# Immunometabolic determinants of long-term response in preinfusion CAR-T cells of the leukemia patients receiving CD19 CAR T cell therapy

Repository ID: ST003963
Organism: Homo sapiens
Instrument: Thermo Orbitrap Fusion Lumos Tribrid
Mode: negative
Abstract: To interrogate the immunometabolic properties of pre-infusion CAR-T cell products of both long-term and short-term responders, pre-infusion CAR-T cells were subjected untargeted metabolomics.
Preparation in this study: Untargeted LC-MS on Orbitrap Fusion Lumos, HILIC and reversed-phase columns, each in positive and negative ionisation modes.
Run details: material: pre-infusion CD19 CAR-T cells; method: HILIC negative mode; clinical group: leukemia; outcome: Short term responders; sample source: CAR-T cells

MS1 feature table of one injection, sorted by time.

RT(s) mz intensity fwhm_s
366 248.081 1.7e5 9
366 72.009 6.4e4 10
366 387.040 6.3e4 7
366 165.063 4.2e4 4
366 398.124 4.1e4 14
366 178.292 3.6e4 12
366 116.934 2.8e4 18
367 137.036 1.3e5 14
367 165.019 7.2e4 21
367 201.958 3.5e4 25
368 100.004 2.1e5 7
368 94.981 1.7e5 30
368 114.936 5.5e4 21
368 93.046 3.6e4 11
368 215.033 2.7e5 13
368 217.003 2.0e5 19
368 116.010 1.3e5 10
368 250.053 1.2e5 11
368 242.052 4.4e4 13
368 201.026 3.3e4 23
368 202.038 2.8e4 14
368 237.951 2.7e4 18
369 202.058 1.1e5 12
369 122.025 9.5e4 139
369 232.975 9.4e4 13
369 221.082 8.5e4 11
369 234.976 7.7e4 19
369 110.025 7.2e4 109
369 130.051 6.7e4 24
369 411.085 5.5e4 8
369 89.027 5.5e4 8
369 117.056 7.0e4 115
369 76.012 3.3e4 62
370 171.020 3.8e4 107
370 201.352 3.8e4 5
370 202.809 3.7e4 9
370 202.040 3.1e4 6
370 202.109 2.7e4 5
370 235.954 2.4e5 20
370 165.079 3.0e4 4
370 236.971 2.9e4 13
371 130.087 2.6e5 21
371 313.931 1.5e5 14
371 292.946 9.2e4 19
371 96.976 7.5e4 24
371 156.998 5.2e4 25
371 156.945 2.8e4 32
371 195.906 2.7e4 25
371 312.920 2.6e4 10
371 165.034 2.3e5 10
371 233.924 1.1e5 25
371 173.958 8.8e4 13
371 118.970 7.7e4 21
371 202.472 3.4e4 4
371 202.052 3.2e4 4
372 154.947 2.5e5 16
372 103.004 1.4e5 12
372 310.902 1.3e5 13
372 370.869 8.9e4 10
372 174.955 6.5e4 16
372 141.022 6.2e4 6
372 247.152 5.3e4 7
372 293.891 3.9e4 12
372 294.888 3.5e4 11
372 223.107 3.1e4 9
372 214.968 2.6e4 10
372 165.148 1.6e5 10
372 315.928 4.7e4 11
372 299.006 3.0e4 11
373 104.010 4.8e4 11
373 160.062 2.7e4 10
373 336.964 6.5e4 10
373 346.879 3.5e4 20
373 230.916 3.3e4 18
373 179.056 3.1e4 16
374 278.001 5.2e4 14
374 194.940 4.0e4 9
375 276.943 8.3e4 10
375 115.040 2.6e5 5
375 100.004 1.9e5 23
375 141.020 7.3e4 10
375 290.883 3.5e4 10
375 75.011 3.5e4 10
375 112.990 2.9e4 7
376 196.995 2.7e5 12
376 116.973 2.4e5 16
376 292.892 2.3e5 11
376 254.961 2.1e5 10
376 256.961 2.0e5 9
376 187.098 1.5e5 10
376 143.991 9.1e4 11
376 234.922 8.5e4 24
376 328.959 5.5e4 10
376 286.951 3.6e4 11
376 178.984 3.1e4 11
376 314.874 2.6e4 8
377 87.009 2.7e5 12
377 223.020 2.1e5 10
377 305.023 1.8e5 8
377 314.928 1.8e5 10
377 236.953 8.5e4 9
377 336.910 8.3e4 9
377 387.026 8.2e4 6
377 358.946 7.5e4 8
377 334.939 6.4e4 9
377 374.895 6.1e4 9
377 338.964 5.7e4 9
377 396.931 5.6e4 8
377 232.980 5.5e4 15
377 254.907 5.0e4 9
377 418.913 5.0e4 8
377 358.892 4.5e4 6
377 278.998 4.4e4 10
377 157.012 4.2e4 4
377 414.887 3.9e4 7
377 212.090 3.8e4 10
377 197.964 3.5e4 8
377 257.961 3.5e4 9
377 159.986 3.5e4 3
377 360.946 3.2e4 6
377 440.950 3.1e4 6
377 197.994 2.9e4 16
377 334.902 2.9e4 9
377 434.862 2.8e4 7
377 280.979 2.8e4 10
377 394.905 2.8e4 9
377 362.982 2.8e4 9
377 440.895 2.8e4 4
377 500.916 2.6e4 2
377 201.681 2.6e4 4
377 116.035 2.3e5 17
377 156.991 1.0e5 10
377 170.007 3.0e4 6
378 141.024 6.3e4 6
378 307.033 1.8e5 3
378 391.045 1.1e5 2
378 202.982 7.7e4 4
378 254.020 4.5e4 2
379 121.038 2.6e5 5
379 200.985 2.0e5 4
379 367.001 1.6e5 3
379 143.026 1.6e5 6
379 325.016 1.2e5 3
379 308.036 8.8e4 3
379 228.004 7.3e4 4
379 121.037 6.8e4 5
379 368.998 5.8e4 3
379 241.003 5.2e4 3
379 295.010 4.9e4 6
379 258.944 4.3e4 2
379 560.036 3.8e4 3
379 424.960 3.3e4 2
379 451.978 3.2e4 3
379 345.019 2.7e4 2
379 475.058 1.7e5 5
379 394.020 1.0e5 3
379 533.017 8.3e4 3
379 619.092 7.5e4 3
379 511.035 6.9e4 3
379 431.094 6.7e4 3
379 597.110 6.6e4 3
379 372.038 5.9e4 3
379 285.963 3.6e4 4
379 134.895 3.5e4 6
379 641.074 3.4e4 3
379 232.038 3.3e4 5
379 538.054 3.1e4 3
379 535.014 2.9e4 3
379 677.052 2.5e4 2
380 409.112 2.4e5 4
380 115.040 2.3e5 2
380 261.053 1.2e5 4
380 286.054 5.6e4 3
380 281.052 5.0e4 3
380 283.035 4.7e4 3
380 350.056 4.0e4 3
380 325.034 3.7e4 5
380 263.066 3.3e4 3
380 264.072 1.7e5 5
380 220.970 1.1e5 5
380 323.037 9.4e4 4
381 119.032 2.9e5 6
381 179.003 2.3e5 6
381 505.084 2.3e5 4
381 76.048 1.7e5 5
381 99.009 9.8e4 11
381 202.099 8.6e4 9
381 355.042 7.1e4 4
381 649.119 6.1e4 4
381 424.047 6.0e4 4
381 627.136 5.0e4 3
381 541.062 4.0e4 4
381 439.138 3.8e4 4
381 671.101 3.0e4 4
382 201.998 2.8e5 8
382 330.111 1.8e5 5
382 202.056 1.2e5 8
382 118.026 1.1e5 4
382 397.027 1.0e5 5
382 294.101 9.4e4 4
382 316.082 9.3e4 5
382 338.064 8.6e4 4
382 181.000 8.1e4 6
382 202.473 7.8e4 4
382 201.682 6.8e4 6
382 679.145 5.9e4 4
382 149.064 5.1e4 4
382 151.326 5.0e4 5
382 352.093 5.0e4 9
382 150.815 4.5e4 5
382 563.043 4.4e4 4
382 333.061 3.9e4 4
382 461.121 3.8e4 4
382 402.064 3.8e4 4
382 701.128 3.5e4 3
382 399.025 3.2e4 5
382 189.027 2.9e4 6
382 199.023 2.7e4 8
382 513.129 2.4e5 4
382 202.093 2.1e5 8
382 161.046 1.5e5 8
382 202.096 1.4e5 8
382 105.074 1.1e5 4
382 133.060 8.9e4 4
382 87.064 8.5e4 4
382 229.048 8.1e4 4
382 201.071 7.6e4 6
382 257.019 6.7e4 5
382 201.352 6.2e4 4
382 202.809 6.1e4 4
382 324.128 5.6e4 4
382 120.707 4.9e4 5
382 121.383 4.8e4 5
382 250.996 4.6e4 5
382 657.163 2.7e4 4
383 303.124 2.1e5 4
383 233.074 1.4e5 6
383 258.030 7.8e4 8
383 202.106 5.9e4 8
383 211.026 4.0e4 5
383 355.132 3.8e4 4
383 175.057 3.2e4 4
383 429.051 3.2e4 5
383 512.124 3.1e4 3
383 571.087 3.1e4 2
383 543.155 2.2e5 4
383 535.111 2.0e5 5
383 368.091 1.5e5 5
383 209.029 1.3e5 6
383 172.049 1.2e5 6
383 218.052 1.1e5 9
383 236.048 1.1e5 6
383 360.137 1.1e5 6
383 346.110 1.1e5 5
383 202.475 7.4e4 5
383 201.686 6.7e4 12
383 709.172 6.7e4 3
383 202.052 6.7e4 7
383 178.292 5.4e4 9
383 385.069 5.3e4 5
383 333.150 5.3e4 4
383 731.154 4.2e4 3
383 454.073 4.0e4 3
383 548.135 3.5e4 5
383 542.152 3.0e4 2
383 564.134 3.0e4 2
383 287.046 2.8e4 4
383 534.108 2.7e4 4
383 293.011 2.6e4 8
384 565.137 2.0e5 4
384 231.011 1.7e5 9
384 382.119 1.4e5 9
384 320.030 9.7e4 5
384 427.053 7.6e4 5
384 233.009 5.5e4 9
384 284.046 3.8e4 4
384 593.070 3.5e4 4
384 578.161 3.4e4 6
385 451.098 1.1e5 5
385 421.072 7.5e4 4
385 337.059 2.8e5 5
385 244.067 2.4e5 10
385 116.026 1.9e5 9
385 368.156 9.7e4 7
385 533.101 4.6e4 5
385 254.052 4.3e4 6
385 243.006 4.1e4 13
385 503.074 3.7e4 3
385 290.969 2.9e4 8
386 307.033 1.0e5 5
386 419.062 1.0e5 5
386 501.065 4.9e4 4
386 313.015 4.2e4 6
386 464.123 3.2e4 6
386 267.065 2.9e4 8
386 127.997 2.6e4 8
386 116.973 1.8e5 3
386 127.001 1.2e5 8
386 194.989 6.6e4 10
386 295.065 4.1e4 6
386 390.982 3.6e4 6
386 124.004 2.8e4 19
387 305.023 3.0e5 6
387 387.026 1.2e5 6
387 118.970 6.4e4 8
387 334.939 5.7e4 7
387 469.029 5.2e4 4
387 168.067 4.3e4 11
387 432.087 3.8e4 5
387 362.982 2.6e4 4
387 91.030 1.2e5 5
387 358.946 6.2e4 5
387 121.944 3.4e4 5
387 394.905 3.3e4 5
387 133.052 2.7e4 17
388 234.922 5.5e4 7
388 141.023 1.2e5 9
388 350.083 8.7e4 6
388 119.947 7.3e4 6
388 236.953 4.9e4 6
388 336.964 4.0e4 5
388 75.010 3.6e4 3
388 141.025 3.6e4 6
388 112.989 3.2e4 4
388 418.913 3.1e4 5
389 202.090 2.5e5 11
389 286.912 2.0e5 6
389 210.931 2.0e5 6
389 141.024 8.2e4 6
389 233.924 8.2e4 7
389 288.909 7.5e4 7
389 313.931 7.2e4 4
389 142.087 5.9e4 9
389 369.000 3.6e4 7
389 263.940 3.4e4 6
389 268.901 3.4e4 6
389 328.959 2.9e4 5
389 374.895 2.9e4 6
389 358.892 2.8e4 5
389 287.912 2.8e4 5
389 299.006 2.7e4 6
390 271.055 2.1e5 6
390 256.961 1.7e5 7
390 235.954 1.5e5 5
390 254.961 1.5e5 6
390 292.892 1.4e5 7
390 244.036 1.4e5 6
390 250.982 1.3e5 6
390 314.928 1.1e5 6
390 310.902 8.5e4 7
390 292.946 6.6e4 6
390 360.043 6.2e4 6
390 276.943 6.2e4 6
390 370.869 5.7e4 8
390 278.001 5.5e4 5
390 246.033 4.9e4 6
390 395.144 4.9e4 5
390 336.910 4.8e4 5
390 209.934 4.7e4 7
390 252.979 4.6e4 6
390 208.059 4.2e4 6
390 92.928 3.6e4 7
390 396.931 3.3e4 5
390 293.891 3.1e4 6
390 124.077 3.0e4 9
390 289.993 3.0e4 9
390 254.907 2.8e4 4
390 338.964 2.7e4 6
390 197.964 2.7e4 6
390 94.925 2.6e4 5
390 286.951 2.6e4 5
390 111.020 2.9e5 19
390 115.040 2.4e5 11
390 154.947 2.1e5 8
390 173.958 7.7e4 8
390 174.955 6.7e4 6
390 278.998 3.6e4 6
390 132.868 2.8e4 7
390 221.053 2.8e4 4
391 271.030 1.2e5 2
391 143.991 9.0e4 7
391 320.997 8.7e4 3
391 241.003 4.7e4 2
391 215.033 4.5e4 4
391 101.024 1.7e5 14
391 165.034 1.6e5 6
391 132.946 1.1e5 2
391 418.974 6.1e4 3
391 270.935 4.7e4 3
391 287.029 3.9e4 3
391 197.994 3.5e4 8
392 189.027 2.3e5 7
392 287.004 1.2e5 4
392 87.020 9.3e4 4
392 256.977 5.6e4 6
392 384.981 3.7e4 3
392 178.984 3.3e4 9
392 368.912 3.1e4 3
392 284.054 1.7e5 4
392 268.130 7.7e4 3
